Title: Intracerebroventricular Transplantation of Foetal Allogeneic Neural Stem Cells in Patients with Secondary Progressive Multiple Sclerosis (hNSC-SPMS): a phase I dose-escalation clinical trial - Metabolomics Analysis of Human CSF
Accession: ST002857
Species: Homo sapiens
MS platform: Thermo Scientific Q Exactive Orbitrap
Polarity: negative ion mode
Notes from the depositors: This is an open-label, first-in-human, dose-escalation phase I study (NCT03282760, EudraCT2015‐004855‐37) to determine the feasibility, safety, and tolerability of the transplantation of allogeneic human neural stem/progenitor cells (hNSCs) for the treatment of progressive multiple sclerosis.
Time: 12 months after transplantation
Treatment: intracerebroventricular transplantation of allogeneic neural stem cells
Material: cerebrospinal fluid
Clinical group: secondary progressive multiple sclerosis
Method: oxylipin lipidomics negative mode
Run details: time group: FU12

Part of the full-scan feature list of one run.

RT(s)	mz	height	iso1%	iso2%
135	507.9594	4.3e4	-	-
135	294.9586	4.2e4	-	-
135	331.0090	4.0e4	-	-
135	299.1503	4.0e4	-	-
135	383.9830	3.9e4	-	-
135	331.0711	3.7e4	-	-
135	389.9387	3.6e4	-	-
135	335.9611	3.3e4	-	-
135	278.0151	3.2e4	-	-
135	327.9318	3.2e4	-	-
135	332.9334	3.1e4	-	-
135	756.0736	2.8e4	-	-
135	298.9543	2.8e4	-	-
135	332.9233	2.7e4	-	-
135	369.8979	2.6e4	-	-
135	447.0828	2.4e4	-	-
135	324.9918	2.4e4	-	-
135	269.1398	2.4e4	-	-
135	155.9505	2.3e4	-	-
135	283.0077	2.3e4	-	-
136	222.6835	8.0e4	-	-
136	583.1389	5.6e4	45	-
136	153.0912	3.9e4	-	-
136	285.0036	3.8e4	-	-
136	511.1167	3.5e4	-	-
136	375.9329	3.3e4	-	-
136	333.9334	3.3e4	-	-
136	273.1352	3.1e4	-	-
136	149.0598	2.4e4	-	-
136	187.0970	2.4e5	-	-
136	154.9953	2.8e4	-	-
136	329.1611	2.5e4	-	-
136	145.9662	2.2e4	-	-
136	375.1666	2.7e4	-	-
137	171.1019	3.1e5	-	-
137	183.1021	3.8e4	-	-
137	150.0010	5.3e4	-	-
137	409.2236	3.2e4	-	-
137	213.0220	2.9e4	-	-
137	290.9406	2.7e4	-	-
137	231.9675	2.6e4	-	-
137	183.0768	2.4e4	-	-
137	180.9168	2.3e4	-	-
138	204.9662	2.3e4	-	-
138	233.9466	3.6e4	-	-
138	525.2707	3.1e4	-	-
138	172.1052	2.9e4	-	-
138	335.9168	2.7e4	-	-
138	239.0900	4.3e4	-	-
139	210.9500	2.3e4	-	-
139	576.1160	5.8e4	-	-
139	261.5394	5.4e4	-	-
139	350.9947	4.8e4	-	-
139	225.9154	4.4e4	-	-
139	612.0928	3.9e4	-	-
139	404.0417	3.7e4	-	-
139	305.0886	3.2e4	-	-
139	474.0087	2.9e4	-	-
139	480.0585	2.9e4	-	-
139	429.0111	2.6e4	-	-
139	487.1831	2.6e4	-	-
139	397.9887	2.4e4	-	-
139	315.0849	2.4e4	-	-
139	297.0753	3.0e5	10	38
139	361.0236	1.6e5	17	24
139	301.0061	1.5e5	-	-
139	385.9637	1.5e5	17	59
139	406.0211	1.3e5	17	-
139	506.0371	8.5e4	-	-
139	150.9878	7.1e4	-	-
139	395.9922	6.7e4	-	-
139	351.1306	6.4e4	-	-
139	364.0217	6.1e4	-	-
139	405.1920	6.0e4	-	-
139	259.0828	4.9e4	-	-
139	303.1454	4.2e4	-	-
139	329.0735	4.2e4	-	-
139	323.0544	3.7e4	-	-
139	329.1762	3.7e4	-	-
139	341.0648	3.7e4	-	-
139	423.9372	3.4e4	-	-
139	243.0878	3.4e4	-	-
139	377.0677	3.2e4	-	-
139	421.9402	3.1e4	-	-
139	171.9461	2.9e4	-	-
139	528.0192	2.8e4	-	-
139	378.0260	2.5e4	-	-
140	301.0235	6.7e4	-	-
140	302.0052	2.9e4	-	-
140	353.0138	2.8e4	-	-
140	282.9950	2.8e4	-	-
140	104.9267	2.7e4	-	-
140	300.0256	7.4e4	-	-
140	572.1126	2.6e4	-	-
141	225.8972	2.2e4	-	-
142	257.1397	5.5e4	-	-
142	331.1919	4.7e4	-	-
142	219.8454	2.2e4	-	-
142	407.2079	2.4e5	23	-
142	183.0041	1.3e5	-	-
142	397.1782	3.3e4	-	-
143	245.1396	3.6e4	-	-
143	207.9308	8.3e4	-	-
143	195.9802	2.6e4	-	-
143	281.9502	3.3e4	-	-
144	411.1583	2.2e5	23	33
144	369.1744	5.9e4	-	-
144	428.0930	4.6e4	-	-
144	541.2660	2.5e4	-	-
144	465.2131	2.4e4	-	-
144	235.9444	1.3e5	-	-
144	146.9223	6.6e4	-	-
144	240.0639	6.0e4	-	-
144	657.1585	5.6e4	-	-
144	500.0906	3.6e4	-	-
144	189.9563	2.7e4	-	-
144	169.0500	2.5e4	-	-
144	283.1555	2.5e4	-	-
145	223.3763	5.4e4	-	-
145	227.1287	5.0e4	-	-
145	222.6822	3.9e4	-	-
145	446.0853	3.4e4	-	-
145	286.9700	3.2e4	-	-
145	363.9085	2.5e4	-	-
145	419.9593	2.2e4	-	-
145	375.9329	2.6e5	20	42
145	242.0378	1.9e5	-	-
145	340.9639	1.9e5	19	22
145	385.9619	1.8e5	19	-
145	303.9890	1.7e5	13	-
145	277.0159	1.5e5	-	-
145	291.0162	1.4e5	-	-
145	227.0042	1.4e5	-	-
145	357.0080	1.3e5	19	-
145	201.1128	1.3e5	16	-
145	243.0357	1.2e5	-	-
145	413.2006	1.2e5	20	-
145	485.9779	9.4e4	32	-
145	331.0090	9.3e4	-	-
145	287.0448	9.2e4	-	-
145	383.9824	8.7e4	-	-
145	343.9621	7.9e4	-	-
145	145.9298	6.8e4	-	-
145	369.8977	6.0e4	-	-
145	459.9994	4.7e4	-	-
145	279.0128	4.7e4	-	-
145	357.9670	4.1e4	-	-
145	339.9561	3.9e4	-	-
145	332.9321	3.7e4	-	-
145	339.9197	3.7e4	-	-
145	756.0750	3.2e4	76	-
145	507.9597	2.9e4	-	-
145	425.9154	2.7e4	-	-
145	431.9855	2.6e4	-	-
145	333.9330	2.5e4	-	-
145	236.9121	2.4e4	-	-
146	226.0066	2.1e5	-	-
146	330.9356	8.1e4	-	-
146	329.9274	6.5e4	-	-
146	309.0142	5.0e4	-	-
146	283.0863	4.2e4	-	-
146	353.0139	3.6e4	-	-
146	331.9243	3.4e4	-	-
146	331.0713	3.4e4	-	-
146	263.0088	3.0e4	-	-
146	329.0133	2.8e4	-	-
146	199.0219	2.8e4	-	-
146	155.9505	2.6e4	-	-
146	300.0256	1.3e5	-	-
146	301.0235	9.3e4	-	-
146	405.9256	3.8e4	-	-
146	255.1967	3.8e4	-	-
146	573.1094	3.4e4	-	-
146	390.0770	2.8e4	-	-
146	200.9487	2.4e4	-	-
146	323.0347	8.3e4	-	-
146	180.9232	3.7e4	-	-
146	367.0141	2.6e4	-	-
147	270.0788	1.5e5	21	-
147	327.9743	6.4e4	-	-
147	289.9061	2.5e4	-	-
147	401.9930	2.4e4	-	-
147	355.9873	2.4e4	-	-
147	185.1177	1.2e5	-	-
147	226.9972	3.8e4	-	-
147	355.9693	3.5e4	-	-
147	289.1661	3.4e4	-	-
148	148.9488	2.2e4	-	-
148	381.2034	7.4e4	-	-
149	301.0061	1.6e5	-	-
149	152.0344	6.9e4	-	-
149	224.0323	6.6e4	-	-
149	302.0052	3.1e4	-	-
149	282.9951	2.3e4	-	-
149	285.0897	3.9e4	-	-
149	303.0030	2.5e4	-	-
150	159.1018	1.0e5	-	-
150	198.0590	7.3e4	-	-
150	583.2568	6.3e4	-	-
150	179.9356	4.2e4	-	-
150	296.1483	2.8e4	-	-
151	146.9223	6.1e4	-	-
151	401.0881	3.0e4	-	-
151	229.0541	2.5e4	-	-
151	300.0258	9.1e4	-	-
151	301.0235	7.1e4	-	-
151	353.0140	2.5e4	-	-
151	182.1180	2.2e4	-	-
151	239.1289	2.2e4	-	-
152	235.9261	1.3e5	-	-
152	178.9932	2.4e4	-	-
152	202.9645	2.2e4	-	-
154	409.2237	3.5e4	-	-
154	164.9304	3.5e4	-	-
154	237.0440	3.3e4	-	-
154	359.1504	2.2e4	-	-
155	180.9726	1.1e5	-	-
155	187.1334	6.5e4	-	-
155	417.2134	3.9e4	-	-
155	253.9552	7.3e4	-	-
156	146.9223	6.2e4	-	-
156	168.8355	3.8e4	-	-
157	487.2554	5.1e4	-	-
157	152.0344	7.3e4	-	-
157	435.1463	5.7e4	-	-
157	195.8104	2.2e4	-	-
158	271.1555	5.6e4	-	-
158	371.1901	2.6e4	-	-
159	375.9330	4.0e4	-	-
159	411.2392	4.0e4	-	-
159	485.9779	2.6e4	-	-
159	287.0448	2.9e5	-	-
159	242.0379	2.2e5	9	-
159	211.0460	1.6e5	-	-
159	243.0358	1.5e5	-	-
159	168.9986	1.0e5	-	-
159	365.9039	7.4e4	29	80
159	385.9619	6.0e4	-	-
159	151.9875	5.2e4	-	-
159	340.9640	5.1e4	-	-
159	277.0159	4.2e4	-	-
159	240.0638	4.1e4	-	-
159	288.0438	3.9e4	-	-
159	152.9847	3.8e4	-	-
159	152.9673	3.1e4	-	-
159	289.0416	2.8e4	-	-
160	660.0008	3.5e4	-	-
160	197.1178	2.6e4	-	-
160	136.8622	2.3e4	-	-
161	152.9776	5.9e4	-	-
161	250.9819	3.1e4	-	-
161	243.0697	1.5e5	-	-
161	182.9207	2.3e4	-	-
162	146.9224	6.8e4	-	-
162	118.9257	4.7e4	-	-
162	355.1767	2.7e4	-	-
162	238.0776	2.3e4	-	-
163	172.8294	3.1e4	-	-
163	170.8325	5.4e4	-	-
163	197.8074	3.2e4	-	-
163	339.1816	2.5e4	-	-
164	369.1745	1.5e5	23	-
164	127.0389	2.8e4	-	-
165	239.9031	5.8e4	-	-
165	215.1286	1.2e5	-	-
165	239.9494	4.6e4	-	-
165	303.1817	4.2e4	-	-
165	661.9981	2.9e4	-	-
165	219.8453	2.4e4	-	-
165	229.8742	2.2e4	-	-
166	245.0833	3.7e4	-	-
166	431.2290	9.4e4	25	-
166	118.9256	4.4e4	-	-
166	205.9880	3.5e4	-	-
166	353.1180	2.4e4	-	-
167	206.9724	4.6e4	-	-
167	397.2057	1.6e5	24	-
168	204.9801	2.2e4	-	-
168	310.1640	2.2e5	13	-
168	264.1584	8.5e4	-	-
168	300.1351	5.8e4	-	-
168	225.1495	3.7e4	-	-
168	320.8867	3.1e4	-	-
168	354.1904	3.0e4	-	-
169	237.0439	3.2e4	-	-
169	342.1012	2.4e4	-	-
169	775.6807	2.3e4	-	-
169	150.9819	2.3e4	-	-
169	216.1239	3.8e4	-	-
169	226.9868	7.1e4	-	-
169	315.0417	2.2e4	-	-
170	201.1492	3.5e4	-	-
170	307.8562	3.4e4	-	-
170	118.9255	4.9e4	-	-
170	166.0501	4.7e4	-	-
171	300.0258	1.5e5	-	-
171	301.0235	1.2e5	-	-
171	345.0323	4.9e4	-	-
171	353.0140	4.7e4	-	-
171	225.0074	1.1e5	-	-
171	367.0140	4.3e4	-	-
171	127.0387	2.4e4	-	-
172	118.9256	4.2e4	-	-
172	150.9146	2.7e4	-	-
172	156.9802	2.4e4	-	-
172	251.0962	4.0e4	-	-
173	437.1620	2.8e4	-	-
173	127.0387	2.6e4	-	-
173	321.9999	2.4e4	-	-
173	212.9157	2.5e4	-	-
174	197.1542	2.3e4	-	-
174	267.0725	2.7e4	-	-
175	221.9830	4.6e4	-	-
175	127.0388	2.4e4	-	-
176	222.0848	2.4e4	-	-
177	127.0386	2.3e4	-	-
178	304.0399	4.1e4	-	-
178	269.1398	2.2e4	-	-
179	118.9257	4.6e4	-	-
179	183.9124	3.2e4	-	-
179	173.1176	1.2e5	-	-
179	528.2640	2.4e4	-	-
179	273.1711	6.2e4	-	-
179	448.3073	2.7e4	-	-
180	127.0388	2.2e4	-	-
180	257.9137	3.0e4	-	-
180	409.2353	2.4e4	-	-
181	221.0818	2.0e5	11	-
181	302.0052	8.2e4	-	-
181	347.0116	6.3e4	-	-
181	303.0028	6.2e4	-	-
181	282.9953	5.2e4	-	-
181	118.9257	3.8e4	-	-
181	289.0697	3.2e4	-	-
181	613.3599	3.1e4	-	-
181	304.9149	3.0e4	-	-
182	281.1372	3.2e4	-	-
183	299.1867	3.2e4	-	-
183	255.1604	2.4e4	-	-
184	211.1336	3.0e4	-	-
184	290.1978	2.2e4	-	-
184	127.0387	2.5e4	-	-
184	317.1972	5.7e4	-	-
185	375.0249	1.8e5	28	19
185	357.0143	9.1e4	25	-
186	229.1444	1.3e5	15	-
186	439.1532	4.4e4	-	-
186	240.0639	4.0e4	-	-
186	287.0450	2.5e4	-	-
186	403.9462	2.8e5	25	47
186	316.0571	4.2e4	-	-
186	368.9770	3.2e4	-	-
186	315.0582	2.1e5	-	-
186	413.9750	1.2e5	28	16
186	351.0348	9.4e4	23	47
186	295.1554	6.8e4	-	-
186	291.0162	6.4e4	-	-
186	511.2916	5.9e4	41	-
186	385.0216	5.3e4	-	-
186	300.0433	4.0e4	-	-
186	317.0547	2.9e4	-	-
186	359.0224	2.3e4	-	-
187	195.1022	1.4e5	11	-
187	261.0747	7.0e4	-	-
187	395.1902	3.0e4	-	-
188	249.1133	5.6e4	-	-
188	181.8968	3.7e4	-	-
188	464.3019	3.1e4	-	-
189	256.1920	1.0e5	-	-
189	118.9257	4.3e4	-	-
189	221.1181	1.2e5	-	-
189	218.1187	3.0e4	-	-
190	289.1061	2.9e4	-	-
191	259.1189	2.2e4	-	-
191	116.9198	3.5e4	-	-
191	127.0388	2.2e4	-	-
192	195.1385	2.5e4	-	-
193	215.1650	6.7e4	-	-
193	209.1543	1.6e5	13	-
193	315.1815	7.9e4	19	-
193	253.1447	8.4e4	15	-
193	324.2181	3.3e4	-	-
193	321.1322	2.4e4	-	-
194	204.9400	2.4e4	-	-
195	369.1744	6.9e4	-	-
195	271.1917	2.5e4	-	-
196	373.0455	3.3e5	27	16
196	427.0327	3.5e4	-	-
196	193.0864	1.2e5	-	-
196	327.1818	2.6e4	-	-
196	299.0268	3.0e5	-	-
196	301.0238	5.4e4	-	-
196	255.0546	4.8e4	-	-
196	271.2282	3.8e4	-	-
196	397.2217	2.4e4	-	-
196	256.2364	2.2e4	-	-
197	413.9749	2.9e5	25	12
197	300.0432	2.5e5	11	-
197	316.0571	2.0e5	-	-
197	684.0358	1.3e5	57	-
